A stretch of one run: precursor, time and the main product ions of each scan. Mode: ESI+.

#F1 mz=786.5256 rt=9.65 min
m/z | Abund
389.2408 | 0.6
447.2830 | 0.6
505.3238 | 0.8
563.3641 | 0.6
621.4091 | 0.5
786.5250 | 100.0

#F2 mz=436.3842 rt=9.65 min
m/z | Abund
184.8853 | 2.5
252.8661 | 0.8
434.3703 | 5.5
436.3849 | 100.0

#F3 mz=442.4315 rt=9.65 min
m/z | Abund
72.0793 | 2.0
95.0834 | 2.7
109.0982 | 2.8
111.1164 | 1.2
123.1141 | 1.9
135.1147 | 1.6
149.1313 | 2.4
163.1458 | 3.2
189.1628 | 1.5
315.0875 | 1.4
343.1599 | 1.4
371.3565 | 1.4
389.1640 | 1.7
425.3337 | 2.4
439.4026 | 10.7
440.4112 | 11.1
442.4314 | 100.0

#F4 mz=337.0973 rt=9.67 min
m/z | Abund
267.1542 | 3.6
335.1756 | 12.5
337.0968 | 100.0

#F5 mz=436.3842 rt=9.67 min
m/z | Abund
129.9878 | 0.6
162.1229 | 0.6
184.8829 | 1.7
252.8701 | 0.6
434.3680 | 4.7
436.3842 | 100.0

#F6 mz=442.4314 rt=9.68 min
m/z | Abund
72.0799 | 1.6
81.0681 | 1.9
95.0843 | 1.3
109.1003 | 1.6
121.0985 | 1.6
123.1140 | 2.2
135.1135 | 2.2
136.1173 | 1.3
149.1297 | 2.1
163.1420 | 1.6
240.9109 | 1.4
259.0278 | 1.4
315.0946 | 1.3
397.3600 | 1.3
439.4031 | 13.9
440.3421 | 1.6
440.4047 | 8.4
442.4311 | 100.0

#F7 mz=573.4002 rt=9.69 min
m/z | Abund
143.1007 | 3.5
252.2581 | 4.9
261.1021 | 5.0
270.2743 | 4.3
315.1497 | 10.5
317.1136 | 5.3
317.1648 | 100.0
318.1684 | 17.1
319.1802 | 10.7
337.0955 | 4.3
338.1029 | 3.1
474.3852 | 10.3
475.3955 | 4.1
504.4219 | 3.6
534.5125 | 10.7
535.5179 | 7.0
552.5193 | 3.9
570.4196 | 80.2
571.4194 | 50.4
573.3978 | 54.3

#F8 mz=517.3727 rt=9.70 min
m/z | Abund
90.9756 | 4.0
158.9609 | 3.9
231.0929 | 3.3
233.1090 | 100.0
234.1123 | 9.4
235.1244 | 8.2
251.1205 | 3.2
514.4326 | 4.7
515.3481 | 5.5
515.3792 | 5.3
515.4828 | 3.6
517.3705 | 35.6

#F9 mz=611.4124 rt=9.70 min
m/z | Abund
143.1062 | 1.6
223.1826 | 1.1
337.0939 | 2.0
357.1864 | 1.3
423.3528 | 2.0
576.4821 | 1.2
592.5010 | 1.7
608.4339 | 4.0
608.5004 | 7.2
609.4928 | 6.4
611.4095 | 100.0

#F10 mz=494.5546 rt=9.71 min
m/z | Abund
90.9743 | 8.8
111.0781 | 2.1
158.9591 | 7.6
226.9456 | 6.6
360.8453 | 2.2
386.3696 | 1.9
474.3654 | 2.2
476.4148 | 30.3
477.4165 | 14.3
478.4273 | 2.6
491.3638 | 2.9
492.4068 | 8.7
494.5539 | 100.0

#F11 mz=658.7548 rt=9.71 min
m/z | Abund
216.9184 | 2.3
226.9457 | 3.0
233.0704 | 7.0
320.8549 | 2.0
333.2003 | 1.9
401.2189 | 4.6
645.4805 | 8.2
655.3981 | 5.8
655.4414 | 5.0
655.4878 | 9.2
656.4274 | 5.8
656.4996 | 7.3
656.9124 | 3.4
658.7553 | 100.0

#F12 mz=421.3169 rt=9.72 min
m/z | Abund
80.9466 | 7.2
90.9729 | 13.7
149.1287 | 5.7
162.9724 | 5.4
216.9169 | 8.8
222.9034 | 9.6
240.9104 | 12.3
333.2669 | 16.1
419.2245 | 10.1
419.4281 | 32.2
421.3180 | 100.0

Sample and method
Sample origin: Homo sapiens
Mass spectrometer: impact
Preparation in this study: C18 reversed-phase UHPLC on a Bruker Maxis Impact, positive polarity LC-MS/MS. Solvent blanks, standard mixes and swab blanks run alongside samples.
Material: Stool
Method: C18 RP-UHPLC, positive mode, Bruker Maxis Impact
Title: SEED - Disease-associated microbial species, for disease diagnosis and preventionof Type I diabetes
